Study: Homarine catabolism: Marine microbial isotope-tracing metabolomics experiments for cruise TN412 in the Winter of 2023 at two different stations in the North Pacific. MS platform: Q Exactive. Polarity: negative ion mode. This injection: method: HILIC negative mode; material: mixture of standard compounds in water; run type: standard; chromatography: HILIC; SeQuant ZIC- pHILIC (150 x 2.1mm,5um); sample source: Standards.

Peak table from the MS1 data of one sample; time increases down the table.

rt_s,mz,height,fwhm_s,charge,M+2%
932,88.987,2.6e5,8,-,-
932,94.040,7.6e4,12,-,-
932,186.958,4.9e4,13,-,-
932,151.039,4.6e4,18,-,-
932,185.046,4.2e4,18,-,-
932,177.041,3.9e4,13,-,-
932,241.084,3.8e4,13,-,-
934,98.966,6.2e4,35,-,-
934,132.039,5.2e4,14,-,-
935,61.115,1.8e5,58,-,-
935,214.081,1.1e5,42,-,-
935,61.027,7.5e4,40,-,-
935,117.045,5.9e4,7,-,-
935,115.014,5.2e4,57,-,-
935,149.035,4.4e4,18,-,-
935,148.062,3.8e4,27,-,-
935,99.055,3.6e4,13,-,-
936,112.998,4.9e4,51,-,-
936,134.960,4.6e4,41,-,-
936,157.011,4.5e4,17,-,-
936,71.013,5.0e4,43,-,-
936,237.124,4.0e4,38,-,-
936,123.066,3.9e4,22,-,-
937,61.036,5.9e4,9,-,-
938,111.008,4.5e5,11,-,-
939,188.093,4.3e4,17,-,-
939,117.928,3.6e4,8,-,-
940,115.050,4.2e4,16,-,-
940,149.054,4.0e4,18,-,-
940,108.045,3.7e4,10,-,-
941,230.105,5.5e4,13,-,-
943,73.016,5.4e4,31,-,-
945,137.054,6.1e4,15,-,-
945,185.046,5.7e4,13,-,-
945,118.004,5.1e4,6,-,-
945,119.048,4.0e4,26,-,-
945,152.082,3.6e4,7,-,-
945,82.960,3.6e4,8,-,-
946,118.040,3.9e5,93,-,-
946,61.002,1.6e5,5,-,-
947,61.115,1.8e5,7,-,-
947,84.044,5.0e4,45,-,-
947,211.073,4.7e4,35,-,-
949,108.019,2.8e5,16,-,-
949,139.061,3.7e4,6,-,-
951,212.989,4.8e4,8,-,-
951,108.044,4.4e4,34,-,-
952,172.051,5.5e4,14,-,-
953,243.100,4.4e4,19,-,-
953,141.066,4.4e4,21,-,-
953,131.043,4.1e4,26,-,-
953,132.039,3.9e4,15,-,-
953,118.003,3.8e4,8,-,-
955,76.987,3.1e5,5,-,-
955,97.003,5.5e4,22,-,-
955,93.027,4.0e4,8,-,-
957,61.017,2.6e5,11,-,-
957,148.062,4.6e4,21,-,-
958,138.019,5.3e4,20,-,-
958,177.041,4.3e4,18,-,-
962,117.928,5.6e4,24,-,-
962,238.948,4.4e4,5,-,-
962,137.054,4.5e4,7,-,-
962,122.024,3.9e4,7,-,-
963,94.040,6.8e4,14,-,-
963,237.124,3.9e4,13,-,-
964,123.055,3.4e5,79,-,-
964,93.045,6.3e4,32,-,-
964,180.077,4.9e4,10,-,-
964,214.933,4.5e4,49,-,-
964,88.003,4.4e4,26,-,-
964,141.029,4.3e4,22,-,-
965,230.105,5.1e4,17,-,-
965,149.035,5.0e4,29,-,-
965,229.084,4.3e4,26,-,-
965,124.014,3.8e4,7,-,-
965,167.057,3.6e4,21,-,-
967,240.871,7.1e4,22,-,-
967,218.068,4.0e4,10,-,-
968,61.027,6.6e4,11,-,-
968,242.872,4.2e4,14,-,-
968,173.977,3.6e4,17,-,-
969,238.870,5.6e4,20,-,-
969,149.962,5.4e4,39,-,-
969,234.872,5.4e4,16,-,-
969,222.929,5.1e4,36,-,-
969,239.871,4.6e4,12,-,-
970,61.001,3.2e5,3,-,-
970,207.953,4.3e4,31,-,-
971,150.958,5.4e4,33,-,-
972,237.871,5.9e4,15,-,-
972,128.034,3.7e4,25,-,-
973,115.050,4.2e4,37,-,-
973,123.030,4.2e4,17,-,-
973,258.944,3.9e4,10,-,-
974,61.017,2.9e5,7,-,-
974,71.013,6.3e4,46,-,-
974,131.043,4.7e4,13,-,-
975,61.115,1.6e5,33,-,-
975,180.957,6.2e4,60,-,-
975,239.105,4.2e4,44,-,-
975,61.043,4.1e4,14,-,-
975,174.974,3.8e4,25,-,-
975,185.046,3.7e4,8,-,-
976,211.912,4.3e4,5,-,-
976,158.054,3.7e4,6,-,-
977,134.981,1.7e5,55,-,-
977,155.035,7.1e4,22,-,-
977,188.954,5.8e4,26,-,-
978,134.035,4.3e5,21,-,-
978,124.050,2.9e5,51,-,-
978,176.082,6.6e4,11,-,-
978,134.960,4.8e4,18,-,-
978,137.054,3.9e4,12,-,-
978,212.132,3.9e4,40,-,-
978,137.071,3.6e4,8,-,-
979,172.976,1.3e5,284,-,-
979,61.004,6.1e4,24,-,-
979,132.039,5.2e4,13,-,-
979,176.057,4.0e4,33,-,-
981,237.124,4.3e4,16,-,-
981,190.918,3.6e4,21,-,-
982,61.001,2.7e5,13,-,-
982,191.975,1.1e5,45,-,-
982,102.055,5.8e4,15,-,-
982,85.039,4.3e4,58,-,-
982,96.044,4.0e4,16,-,-
983,220.083,3.6e4,7,-,-
984,107.037,8.0e4,7,-,-
984,198.955,5.6e4,40,-,-
984,203.057,4.7e4,12,-,-
984,243.100,4.0e4,7,-,-
985,61.027,7.4e4,18,-,-
985,226.893,3.7e4,15,-,-
985,148.062,3.7e4,5,-,-
986,61.000,4.1e5,20,-,-
986,272.924,5.5e4,26,-,-
987,76.990,3.6e5,382,-,-
988,214.081,1.0e5,7,-,-
989,93.008,3.5e5,50,-,-
989,96.044,4.6e4,5,-,-
989,173.977,4.5e4,18,-,-
990,61.004,6.3e4,6,-,-
990,211.073,4.2e4,22,-,-
990,124.039,3.6e4,36,-,-
991,129.055,3.9e4,19,-,-
992,141.000,8.7e4,35,-,-
993,94.963,5.0e4,15,-,-
994,194.905,1.2e5,89,-,-
994,228.069,4.7e4,8,-,-
994,211.912,4.6e4,8,-,-
995,210.059,1.7e5,27,-,-
995,92.049,1.4e5,85,-,-
995,129.018,1.0e5,9,-,-
995,69.016,4.7e4,8,-,-
995,212.017,4.3e4,33,-,-
996,207.953,4.9e4,21,-,-
997,61.027,7.6e4,14,-,-
997,68.024,6.7e4,21,-,-
998,152.046,1.6e5,31,-,-
998,117.927,1.2e5,20,-,-
998,151.050,1.1e5,34,-,-
998,112.998,7.8e4,32,-,-
998,64.018,5.2e4,6,-,-
998,138.019,5.2e4,23,-,-
999,61.004,6.6e4,8,-,-
999,141.020,5.1e4,27,-,-
1000,129.055,5.1e4,10,-,-
1000,134.894,3.9e4,6,-,-
1001,159.030,1.3e5,11,-,-
1001,84.008,1.3e5,42,-,-
1001,141.029,8.7e4,42,-,-
1001,126.030,8.0e4,22,-,-
1001,123.030,7.9e4,38,-,-
1001,172.070,7.4e4,27,-,-
1001,241.084,7.3e4,35,-,-
1001,124.014,7.3e4,15,-,-
1001,201.089,6.6e4,20,-,-
1001,220.083,5.9e4,23,-,-
1001,158.054,5.9e4,27,-,-
1001,155.045,5.7e4,17,-,-
1001,80.000,5.7e4,9,-,-
1001,83.032,5.7e4,6,-,-
1001,125.071,5.7e4,40,-,-
1001,109.003,5.6e4,22,-,-
1001,61.004,5.5e4,10,-,-
1001,157.011,4.7e4,4,-,-
1001,283.637,4.0e4,22,-,-
1001,105.032,4.0e4,12,-,-
1002,69.008,3.5e5,67,-,-
1002,138.066,2.9e5,41,-,-
1002,99.019,2.8e5,75,-,-
1002,146.035,2.4e5,31,-,-
1002,94.029,1.9e5,80,-,-
1002,140.045,1.9e5,37,-,-
1002,76.003,1.9e5,25,-,-
1002,104.024,1.7e5,32,-,-
1002,162.078,1.1e5,32,-,-
1002,84.027,1.1e5,79,-,-
1002,161.092,1.1e5,25,-,-
1002,179.057,1.0e5,20,-,-
1002,100.003,8.7e4,39,-,-
1002,147.055,8.4e4,27,-,-
1002,93.019,6.5e4,19,-,-
1002,137.071,6.1e4,11,-,-
1002,197.083,5.4e4,20,-,-
1002,80.024,5.2e4,13,-,-
1002,189.041,5.1e4,13,-,-
1002,127.014,4.8e4,16,-,-
1002,222.929,3.8e4,6,-,-
1002,146.071,2.4e5,73,-,-
1002,123.019,1.5e5,38,-,-
1002,110.024,1.1e5,32,-,-
1002,72.008,1.1e5,36,-,-
1002,149.035,7.9e4,32,-,-
1002,188.093,7.7e4,39,-,-
1002,78.918,5.2e4,75,-,-
1002,107.060,4.6e4,6,-,-
1002,181.051,4.0e4,5,-,-
1003,189.077,3.3e5,35,-,-
1003,216.089,2.0e5,25,-,-
1003,135.055,2.0e5,37,-,-
1003,61.115,2.0e5,19,-,-
1003,138.030,1.7e5,37,-,-
1003,119.060,1.6e5,44,-,-
1003,161.082,1.4e5,41,-,-
1003,137.046,1.3e5,41,-,-
1003,205.073,1.2e5,15,-,-
1003,158.071,1.2e5,12,-,-
1003,228.089,1.2e5,32,-,-
1003,239.105,8.9e4,32,-,-
1003,176.082,8.4e4,24,-,-
1003,243.100,8.2e4,37,-,-
1003,122.071,7.8e4,26,-,-
1003,199.073,6.6e4,20,-,-
1003,168.077,6.5e4,45,-,-
1003,168.041,6.2e4,34,-,-
1003,94.992,5.4e4,61,-,-
1003,153.066,5.3e4,21,-,-
1003,186.066,5.1e4,18,-,-
1003,188.082,4.8e4,6,-,-
1003,88.003,4.8e4,38,-,-
1003,170.072,4.7e4,7,-,-
1003,201.073,3.9e4,18,-,-
1003,217.084,3.9e4,20,-,-
1004,116.024,3.3e5,41,-,-
1004,161.046,2.6e5,43,-,-
1004,210.078,1.3e5,39,-,-
1004,164.082,1.1e5,31,-,-
1004,203.093,1.1e5,14,-,-
1004,169.051,1.0e5,29,-,-
1004,211.073,9.2e4,32,-,-
1004,255.100,8.1e4,15,-,-
1004,230.104,7.8e4,14,-,-
1004,215.093,6.0e4,47,-,-
1004,174.041,5.8e4,18,-,-
1004,149.071,5.6e4,21,-,-
1004,240.089,5.6e4,19,-,-
1004,244.084,5.2e4,22,-,-
1004,224.094,4.9e4,23,-,-
1004,215.068,4.9e4,39,-,-
1004,211.062,4.2e4,7,-,-
1005,150.030,1.7e5,39,-,-
1005,135.030,1.5e5,40,-,-
1005,214.080,1.2e5,44,-,-
1005,225.089,1.0e5,37,-,-
1005,213.089,1.0e5,31,-,-
1005,135.019,8.0e4,44,-,-
1005,123.066,8.0e4,18,-,-
1005,190.061,7.8e4,10,-,-
1005,178.073,6.1e4,35,-,-
1005,139.061,5.9e4,26,-,-
1005,218.068,5.5e4,27,-,-
1005,136.014,5.3e4,40,-,-
1005,108.032,5.0e4,49,-,-
1006,187.062,2.5e5,35,-,-
1006,142.040,1.3e5,31,-,-
1006,135.067,1.3e5,39,-,-
1006,133.059,1.3e5,40,-,-
1006,227.104,5.8e4,18,-,-
1007,110.043,1.8e5,41,-,-
1007,160.062,1.7e5,26,-,-
1007,114.018,1.6e5,64,-,-
1007,146.054,1.2e5,28,-,-
1007,143.035,9.5e4,40,-,-
1007,162.030,7.8e4,33,-,-
1007,232.084,6.6e4,32,-,-
1007,218.104,6.2e4,39,-,-
1007,174.940,5.5e4,14,-,-
1008,86.024,4.3e5,105,-,-
1008,219.088,5.6e4,38,-,-
1008,96.019,5.3e4,45,-,-
1009,72.992,8.4e4,43,-,-
1009,182.046,7.4e4,37,-,-
1009,115.050,7.1e4,41,-,-
1009,114.055,4.1e4,8,-,-
1009,129.045,4.1e4,19,-,-
1009,214.933,4.0e4,7,-,-
1009,134.894,3.6e4,8,-,-
1010,94.003,1.6e5,19,-,-
1010,174.066,1.4e5,32,-,-
1010,185.083,1.4e5,18,-,-
1010,191.057,1.3e5,22,-,-
1010,119.035,9.1e4,29,-,-
1010,132.039,8.8e4,23,-,-
1010,118.004,7.9e4,50,-,-
1010,131.043,7.1e4,22,-,-
1010,80.916,7.1e4,25,-,-
1010,237.089,6.9e4,40,-,-
1010,119.048,6.5e4,57,-,-
1010,135.038,6.3e4,44,-,-
1010,102.009,5.9e4,10,-,-
1010,206.068,5.4e4,10,-,-
1010,259.095,5.1e4,10,-,-
1010,160.070,5.1e4,43,-,-
1010,64.005,5.0e4,20,-,-
1010,246.100,4.2e4,14,-,-
1011,89.013,3.1e5,60,-,-
1011,73.016,2.8e5,18,-,-
1011,111.019,2.7e5,38,-,-
1011,79.029,1.7e5,38,-,-
1011,117.045,1.0e5,29,-,-
1011,158.035,1.0e5,35,-,-
1011,121.028,9.2e4,19,-,-
1011,155.035,7.9e4,50,-,-
1011,137.054,7.5e4,33,-,-
1011,192.077,6.1e4,23,-,-
1011,152.082,5.5e4,30,-,-
1011,64.018,5.2e4,11,-,-
1011,122.043,4.1e4,11,-,-
1012,181.051,4.3e4,6,-,-
1013,94.963,3.8e4,10,-,-
1013,207.953,3.7e4,4,-,-
1014,97.040,3.7e5,41,-,-
1014,177.077,2.9e5,43,-,-
1014,198.078,2.1e5,42,-,-
1014,115.029,1.3e5,35,-,-
1014,191.093,1.2e5,30,-,-
1014,226.073,6.7e4,46,-,-
1014,165.041,6.6e4,89,-,-
1014,167.057,5.0e4,42,-,-
1014,187.098,4.1e4,19,-,-
1014,175.062,4.2e5,37,-,-
1014,121.040,4.1e5,77,-,-
1014,147.067,4.1e5,42,-,-
1014,162.066,3.7e5,59,1,-
1014,149.046,3.4e5,57,-,-
1014,98.024,3.3e5,84,-,-
1014,186.078,3.1e5,40,-,-
1014,160.051,3.1e5,36,-,-
1014,119.024,3.0e5,39,-,-
1014,172.062,3.0e5,29,-,-
1014,144.056,2.9e5,48,-,-
1014,125.035,2.9e5,39,-,-
1014,133.040,2.6e5,39,-,-
1014,96.056,2.4e5,42,-,-
1014,137.035,2.3e5,59,-,-
1014,202.073,2.3e5,28,-,-
1014,113.034,2.1e5,36,-,-
1014,190.073,2.1e5,37,-,-
1014,173.082,2.1e5,38,-,-
1014,152.046,2.1e5,31,-,-
1014,173.046,2.0e5,43,-,-
1014,166.061,2.0e5,32,-,-
1014,84.019,2.0e5,37,-,-
1014,108.056,2.0e5,40,-,-
1014,134.071,1.9e5,37,-,-
1014,201.078,1.8e5,7,-,-
1014,139.050,1.7e5,31,-,-
1014,158.046,1.7e5,7,-,-
1014,147.030,1.7e5,26,-,-
1014,183.067,1.6e5,29,-,-
1014,184.062,1.6e5,36,-,-
1014,117.020,1.4e5,34,-,-
1014,174.078,1.4e5,19,-,-
1014,156.056,1.3e5,28,-,-
1014,188.057,1.3e5,24,-,-
1014,178.061,1.2e5,34,-,-
1014,200.094,1.2e5,33,-,-
1014,196.062,1.1e5,12,-,-
1014,97.003,1.0e5,20,-,-
1014,151.062,9.9e4,26,-,-
1014,176.046,9.2e4,30,-,-
1014,84.044,9.2e4,28,-,-
1014,85.039,9.0e4,53,-,-
1014,172.051,8.7e4,44,-,-
1014,176.057,8.6e4,41,-,-
1014,177.041,8.5e4,31,-,-
1014,185.046,8.4e4,38,-,-
1014,180.077,8.1e4,32,-,-
1014,149.054,7.2e4,64,-,-
1014,146.046,6.5e4,31,-,-
1014,164.057,6.3e4,41,-,-
1014,144.019,5.8e4,30,-,-
1014,100.998,5.3e4,19,-,-
1015,120.019,2.1e5,37,-,-
1015,204.088,1.0e5,32,-,-
1015,154.061,9.4e4,24,-,-
1015,207.088,7.2e4,34,-,-
1015,211.912,6.3e4,25,-,-
